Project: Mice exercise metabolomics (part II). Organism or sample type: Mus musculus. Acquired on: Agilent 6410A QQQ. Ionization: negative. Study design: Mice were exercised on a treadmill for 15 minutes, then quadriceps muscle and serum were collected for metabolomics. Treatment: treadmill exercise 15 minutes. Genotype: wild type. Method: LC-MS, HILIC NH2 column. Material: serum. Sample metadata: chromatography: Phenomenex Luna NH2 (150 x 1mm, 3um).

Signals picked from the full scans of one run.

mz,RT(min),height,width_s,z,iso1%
255.237,24.78,3.1e3,44,-,-
283.267,24.78,1.5e3,27,-,-
274.883,24.80,1.1e3,9,-,-
290.907,24.80,9.1e2,43,-,-
173.961,24.82,2.7e3,96,-,-
276.936,24.82,1.4e3,19,-,-
442.870,24.82,1.1e3,26,-,-
253.020,24.82,9.5e2,28,-,-
474.845,24.83,1.8e3,139,-,-
311.913,24.83,1.8e3,36,-,-
191.022,24.83,1.1e3,30,-,-
518.852,24.83,1.0e3,70,-,-
259.926,24.85,1.4e3,7,-,-
195.814,24.85,1.2e3,22,-,-
186.978,24.85,9.8e2,22,-,-
398.866,24.85,9.6e2,24,-,-
116.968,24.85,8.0e2,9,-,-
214.918,24.87,1.6e3,36,-,-
255.826,24.87,9.3e2,22,-,-
289.915,24.87,8.8e2,36,-,-
306.081,24.90,1.3e3,21,-,-
162.843,24.90,1.3e3,28,-,-
274.885,24.90,1.1e3,16,-,-
329.925,24.90,9.1e2,22,-,-
352.859,24.90,8.6e2,14,-,-
155.950,24.92,1.5e3,43,-,-
193.057,24.93,1.1e3,41,-,-
982.997,24.95,2.2e3,87,-,-
967.002,24.95,2.1e3,243,-,-
249.039,24.95,1.6e3,15,-,-
313.910,24.95,1.4e3,24,-,-
880.022,24.95,1.0e3,53,-,-
141.017,24.95,8.5e2,8,-,-
338.899,24.97,1.7e3,47,-,-
366.889,24.97,1.3e3,28,-,-
116.966,24.98,8.9e2,16,-,-
380.911,24.98,8.1e2,19,-,-
306.078,25.00,1.2e3,15,-,-
299.823,25.00,8.8e2,25,-,-
230.920,25.00,8.2e2,13,-,-
136.938,25.02,3.3e3,8,-,-
174.956,25.02,2.6e3,16,-,-
261.060,25.02,1.2e3,45,-,-
194.908,25.02,1.1e3,31,-,-
395.871,25.02,8.1e2,11,-,-
257.928,25.03,2.2e3,102,-,-
314.908,25.03,1.9e3,12,-,-
199.806,25.03,8.7e2,40,-,-
332.918,25.05,1.5e3,40,-,-
234.925,25.07,3.0e3,15,-,-
257.821,25.07,9.0e2,26,-,-
247.046,25.08,4.0e3,51,-,-
260.922,25.08,1.2e3,25,-,-
397.869,25.08,1.1e3,35,-,-
380.906,25.08,9.4e2,8,-,-
191.025,25.08,8.5e2,14,-,-
136.940,25.10,3.6e3,24,-,-
337.902,25.10,2.2e3,24,-,-
272.887,25.12,1.5e3,24,-,-
414.877,25.12,9.0e2,28,-,-
198.956,25.13,1.1e3,6,-,-
534.813,25.13,8.5e2,41,-,-
156.968,25.22,9.8e2,6,-,-
160.864,25.27,8.7e2,7,-,-
211.933,25.38,8.7e2,5,-,-
255.234,25.40,2.9e3,4,-,-
197.809,25.40,1.5e3,5,-,-
306.079,25.40,1.1e3,19,-,-
195.814,25.40,1.1e3,15,-,-
194.908,25.40,1.1e3,16,-,-
297.824,25.40,8.7e2,7,-,-
329.925,25.40,8.7e2,15,-,-
234.924,25.42,3.1e3,5,-,-
174.956,25.42,2.6e3,4,-,-
287.913,25.42,1.5e3,4,-,-
157.126,25.42,1.3e3,5,-,-
156.949,25.42,1.2e3,13,-,-
249.039,25.43,1.9e3,18,-,-
335.904,25.43,1.6e3,5,-,-
372.972,25.43,9.1e2,17,-,-
191.021,25.43,9.1e2,5,-,-
352.859,25.43,8.6e2,5,-,-
396.866,25.45,3.3e3,19,-,-
257.823,25.45,9.4e2,13,-,-
398.866,25.45,8.4e2,18,-,-
330.921,25.48,3.3e3,19,-,-
440.876,25.48,1.4e3,12,-,-
157.130,25.48,1.0e3,7,-,-
247.049,25.50,3.5e3,6,-,-
292.899,25.50,2.7e3,6,-,-
196.907,25.50,1.2e3,15,-,-
558.070,25.50,8.2e2,79,-,-
162.845,25.53,9.4e2,7,-,-
395.875,25.53,8.0e2,6,-,-
332.918,25.55,1.6e3,18,-,-
162.841,25.55,1.0e3,19,-,-
370.876,25.55,9.1e2,9,-,-
233.928,25.57,3.4e3,13,-,-
311.916,25.57,1.5e3,9,-,-
474.846,25.57,1.5e3,75,-,-
197.813,25.57,1.4e3,6,-,-
534.813,25.57,8.7e2,50,-,-
248.976,25.58,1.2e3,14,-,-
366.888,25.58,1.2e3,9,-,-
208.074,25.58,1.1e3,19,-,-
414.879,25.58,9.6e2,15,-,-
299.824,25.58,8.5e2,8,-,-
173.960,25.60,2.6e3,19,-,-
518.852,25.60,1.2e3,59,-,-
193.057,25.60,1.0e3,11,-,-
325.023,25.60,9.2e2,51,-,-
255.825,25.60,9.1e2,23,-,-
214.917,25.62,1.9e3,14,-,-
259.922,25.62,1.4e3,5,-,-
156.947,25.62,1.4e3,5,-,-
157.125,25.62,1.1e3,10,-,-
186.974,25.62,8.7e2,5,-,-
174.955,25.63,2.5e3,5,-,-
261.061,25.63,1.1e3,17,-,-
209.936,25.67,1.7e3,10,-,-
274.882,25.67,1.1e3,6,-,-
285.105,25.68,1.2e3,23,-,-
313.911,25.70,1.3e3,24,-,-
352.860,25.70,9.4e2,14,-,-
398.867,25.70,8.8e2,22,-,-
260.924,25.72,1.4e3,9,-,-
196.910,25.72,1.2e3,7,-,-
191.027,25.72,9.3e2,9,-,-
199.813,25.72,8.1e2,16,-,-
234.929,25.73,3.0e3,16,-,-
364.894,25.73,2.3e3,49,-,-
442.874,25.73,1.1e3,42,-,-
177.047,25.73,8.4e2,5,-,-
230.918,25.75,1.1e3,40,-,-
395.872,25.75,8.6e2,6,-,-
209.940,25.77,1.7e3,19,-,-
292.895,25.78,2.9e3,60,-,-
255.236,25.78,2.6e3,6,-,-
276.935,25.78,1.2e3,32,-,-
211.934,25.78,9.7e2,11,-,-
440.877,25.80,2.0e3,24,-,-
439.878,25.80,9.2e2,64,-,-
230.923,25.80,9.1e2,22,-,-
337.903,25.82,2.1e3,32,-,-
255.240,25.83,3.1e3,6,-,-
352.864,25.83,9.0e2,12,-,-
173.964,25.85,2.8e3,11,-,-
272.885,25.85,1.4e3,8,-,-
306.083,25.85,1.3e3,53,-,-
287.914,25.87,2.0e3,17,-,-
208.077,25.87,1.0e3,21,-,-
214.920,25.88,1.5e3,19,-,-
274.887,25.88,1.0e3,23,-,-
395.873,25.88,9.5e2,24,-,-
198.962,25.88,9.0e2,8,-,-
257.930,25.90,2.3e3,29,-,-
366.892,25.90,1.2e3,17,-,-
196.909,25.92,1.3e3,10,-,-
156.952,25.92,1.0e3,19,-,-
255.827,25.92,9.5e2,20,-,-
193.060,25.92,8.7e2,13,-,-
186.979,25.92,8.2e2,21,-,-
285.105,25.93,1.1e3,17,-,-
331.922,25.93,9.0e2,18,-,-
372.974,25.93,8.8e2,39,-,-
234.925,25.95,3.3e3,46,-,-
272.890,25.95,1.4e3,21,-,-
414.879,25.97,9.5e2,19,-,-
396.869,25.98,3.2e3,62,-,-
289.913,25.98,9.4e2,45,-,-
380.910,25.98,9.2e2,17,-,-
173.960,26.00,2.5e3,15,-,-
335.906,26.00,2.0e3,60,-,-
155.951,26.00,1.6e3,50,-,-
293.895,26.00,8.9e2,40,-,-
257.823,26.00,8.8e2,25,-,-
366.889,26.03,1.1e3,8,-,-
176.049,26.05,1.7e3,42,-,-
442.869,26.05,8.0e2,8,-,-
116.968,26.08,8.9e2,7,-,-
196.908,26.10,1.1e3,32,-,-
198.958,26.10,9.8e2,38,-,-
214.918,26.12,1.5e3,17,-,-
283.268,26.12,1.4e3,45,-,-
259.926,26.13,1.8e3,30,-,-
260.924,26.13,1.4e3,23,-,-
274.883,26.13,1.1e3,4,-,-
116.966,26.13,8.4e2,29,-,-
290.906,26.13,8.3e2,10,-,-
338.901,26.15,1.7e3,42,-,-
297.826,26.15,1.3e3,34,-,-
285.100,26.15,1.3e3,14,-,-
191.023,26.15,1.2e3,23,-,-
255.236,26.17,3.0e3,20,-,-
337.903,26.17,2.3e3,56,-,-
397.868,26.17,1.1e3,82,-,-
442.872,26.17,8.1e2,5,-,-
287.914,26.23,2.1e3,23,-,-
248.976,26.23,1.6e3,30,-,-
197.811,26.23,1.4e3,55,-,-
194.941,26.23,9.6e2,35,-,-
208.074,26.23,9.5e2,15,-,-
177.043,26.23,8.9e2,28,-,-
174.959,26.25,2.5e3,38,-,-
285.104,26.25,1.2e3,18,-,-
186.977,26.25,1.1e3,32,-,-
59.017,26.25,1.0e3,18,-,-
318.889,26.25,8.2e2,10,-,-
214.920,26.27,1.8e3,18,-,-
313.914,26.27,1.4e3,40,-,-
173.963,26.30,2.9e3,13,-,-
261.060,26.30,1.6e3,38,-,-
157.128,26.30,1.4e3,28,-,-
380.908,26.30,9.1e2,17,-,-
290.907,26.30,8.7e2,10,-,-
233.929,26.33,3.5e3,49,-,-
329.926,26.37,1.0e3,54,-,-
330.923,26.38,3.4e3,48,-,-
310.906,26.40,2.1e3,53,-,-
276.934,26.40,1.5e3,14,-,-
272.887,26.40,1.5e3,24,-,-
208.077,26.40,1.2e3,12,-,-
274.889,26.40,1.1e3,19,-,-
255.826,26.40,1.1e3,25,-,-
325.025,26.40,1.0e3,18,-,-
257.929,26.42,2.2e3,12,-,-
440.877,26.42,1.9e3,30,-,-
299.824,26.43,9.4e2,13,-,-
186.980,26.43,8.8e2,6,-,-
260.925,26.45,1.4e3,22,-,-
338.900,26.45,1.4e3,21,-,-
398.866,26.45,9.6e2,33,-,-
331.921,26.47,1.0e3,27,-,-
174.063,26.47,8.1e2,15,-,-
314.910,26.48,2.4e3,50,1,29
249.042,26.48,1.9e3,39,-,-
199.811,26.48,9.0e2,11,-,-
395.871,26.50,8.7e2,20,-,-
330.926,26.52,3.0e3,10,1,34
219.851,26.52,9.1e2,15,-,-
233.932,26.53,3.1e3,10,-,-
174.962,26.53,2.5e3,12,-,-
257.933,26.53,2.3e3,10,-,-
257.823,26.53,1.6e3,20,-,-
195.818,26.53,1.3e3,9,-,-
160.846,26.53,1.1e3,53,-,-
209.075,26.53,9.6e2,15,-,-
339.040,26.53,8.7e2,7,-,-
136.944,26.55,3.2e3,10,-,-
259.929,26.55,1.7e3,17,-,-
272.892,26.55,1.1e3,19,-,-
162.843,26.55,1.1e3,41,-,-
380.913,26.55,9.4e2,25,-,-
489.279,26.57,8.9e2,12,-,-
285.109,26.58,1.2e3,6,-,-
209.943,26.60,1.5e3,6,-,-
297.830,26.60,1.2e3,13,-,-
314.915,26.62,1.8e3,6,-,-
335.911,26.62,1.6e3,18,-,-
196.913,26.62,1.3e3,6,-,-
289.918,26.63,9.6e2,9,-,-
214.917,26.67,1.9e3,8,-,-
156.949,26.67,1.2e3,5,-,-
470.256,26.67,8.9e2,7,-,-
330.923,26.68,3.1e3,5,-,-
299.826,26.70,1.4e3,9,-,-
290.912,26.70,8.1e2,23,-,-
314.914,26.72,1.8e3,22,-,-
195.817,26.72,1.5e3,9,-,-
276.938,26.72,1.5e3,19,-,-
297.827,26.73,2.2e3,6,-,-
311.919,26.73,1.1e3,13,-,-
310.908,26.75,1.9e3,88,-,-
214.921,26.75,1.7e3,55,-,-
162.846,26.75,1.2e3,25,-,-
260.925,26.75,1.0e3,13,-,-
661.372,26.75,8.6e2,9,-,-
199.812,26.77,8.6e2,9,-,-
292.898,26.78,2.6e3,59,-,-
255.829,26.78,2.2e3,18,-,-
209.942,26.78,1.8e3,9,-,-
193.066,26.78,1.2e3,4,-,-
155.954,26.80,1.6e3,47,-,-
198.960,26.80,1.2e3,11,-,-
274.889,26.80,1.0e3,8,-,-
423.280,26.80,8.3e2,23,-,-
488.290,26.82,1.1e3,11,-,-
460.242,26.82,8.9e2,40,-,-
513.302,26.82,8.5e2,15,-,-
198.964,26.82,8.2e2,26,-,-
249.042,26.83,2.5e3,11,-,-
157.132,26.83,1.5e3,18,-,-
470.262,26.83,9.4e2,25,-,-
219.852,26.85,1.7e3,50,-,-
160.849,26.85,1.2e3,28,-,-
261.064,26.87,2.0e3,39,-,-
489.285,26.87,1.8e3,27,-,-
444.246,26.87,9.8e2,18,-,-
416.272,26.87,8.6e2,8,-,-
461.282,26.88,1.6e3,36,-,-
477.274,26.88,1.2e3,22,1,40
661.377,26.88,1.1e3,24,-,-
515.290,26.88,9.5e2,27,-,-
280.997,26.88,9.4e2,8,-,-
290.917,26.88,9.4e2,20,-,-
459.313,26.88,9.3e2,14,-,-
503.282,26.90,2.1e3,47,-,-
177.048,26.90,1.3e3,48,-,-
209.074,26.90,1.0e3,19,-,-
280.991,26.90,1.0e3,13,-,-
289.914,26.90,9.6e2,19,-,-
116.969,26.90,9.4e2,29,-,-
663.359,26.90,8.4e2,31,-,-
433.300,26.92,2.5e3,43,-,-
449.295,26.92,1.4e3,38,-,-
221.850,26.92,1.3e3,20,-,-
248.049,26.92,8.7e2,17,-,-
337.909,26.92,8.4e2,9,-,-
255.830,26.93,2.1e3,24,-,-
297.830,26.93,2.0e3,39,-,-
174.064,26.93,1.1e3,6,-,-
505.280,26.93,9.1e2,33,-,-
263.058,26.93,8.9e2,12,-,-
473.284,26.93,8.1e2,18,-,-
132.942,26.93,8.0e2,21,-,-
249.037,26.95,3.8e3,5,-,-
325.027,26.95,1.8e3,28,-,-
197.814,26.95,1.8e3,53,-,-
196.910,26.95,1.8e3,40,-,-
199.177,26.95,1.6e3,5,-,-
194.916,26.95,1.6e3,9,-,-
380.979,26.95,1.4e3,10,-,-
271.166,26.95,1.2e3,13,-,-
444.982,26.95,1.1e3,13,-,-
345.095,26.95,1.1e3,7,-,-
311.914,26.95,1.1e3,44,-,-
430.979,26.95,1.0e3,10,-,-
407.284,26.95,8.7e2,31,-,-
293.899,26.95,8.6e2,7,-,-
143.115,26.97,1.3e3,18,-,-
594.967,26.97,1.3e3,6,-,-
544.971,26.97,1.2e3,7,-,-
637.352,26.97,1.0e3,18,-,-
390.259,26.97,9.7e2,14,-,-
517.276,26.97,9.4e2,22,-,-
480.976,26.97,8.1e2,14,-,-
283.271,26.98,1.9e3,27,-,-
227.209,27.00,2.5e3,15,-,-
281.255,27.00,1.5e3,12,-,-
195.816,27.00,1.4e3,46,-,-
644.964,27.00,1.2e3,9,-,-
248.053,27.00,1.1e3,24,-,-
331.108,27.00,8.8e2,12,-,-
487.289,27.02,3.1e3,50,1,33
263.062,27.02,1.1e3,8,-,-
335.911,27.02,1.0e3,36,-,-
274.060,27.02,1.0e3,25,-,-
235.187,27.05,2.7e3,34,-,-
488.285,27.05,1.3e3,12,-,-
249.983,27.05,9.9e2,18,-,-
513.305,27.05,9.3e2,9,-,-
339.041,27.07,1.4e3,29,-,-
250.988,27.07,1.3e3,8,-,-
221.848,27.07,1.1e3,22,-,-
965.519,27.07,1.0e3,17,1,71
59.019,27.07,9.6e2,58,-,-
337.903,27.07,9.4e2,17,-,-
299.826,27.08,1.3e3,16,-,-
444.249,27.08,1.1e3,31,-,-
259.927,27.08,1.0e3,21,-,-
463.287,27.08,8.3e2,19,-,-
283.269,27.10,3.4e3,34,1,33
234.929,27.10,3.2e3,55,-,-
257.826,27.10,2.3e3,63,-,-
261.064,27.10,1.8e3,5,1,27
199.811,27.10,1.0e3,37,-,-
327.025,27.10,1.0e3,55,-,-
345.100,27.10,9.4e2,9,-,-
364.895,27.12,2.4e3,67,-,-
268.907,27.12,1.1e3,40,-,-
253.023,27.12,1.0e3,20,-,-
330.979,27.12,9.9e2,9,-,-
290.911,27.12,8.8e2,36,-,-
885.554,27.12,8.6e2,4,-,-
312.912,27.13,2.3e3,8,-,-
325.024,27.13,2.2e3,32,-,-
501.272,27.15,1.3e3,53,-,-
209.073,27.15,1.1e3,28,-,-
416.274,27.15,8.4e2,27,-,-
173.963,27.17,2.1e3,29,-,-
285.103,27.17,1.8e3,9,-,-
177.046,27.17,1.1e3,15,-,-
515.284,27.17,1.1e3,37,-,-
289.916,27.17,9.5e2,21,-,-
489.284,27.20,1.5e3,15,-,-
635.362,27.20,1.4e3,49,1,46
280.990,27.20,1.0e3,11,-,-
313.915,27.20,8.8e2,56,-,-
866.557,27.22,1.1e3,12,1,43
396.871,27.22,1.1e3,25,-,-
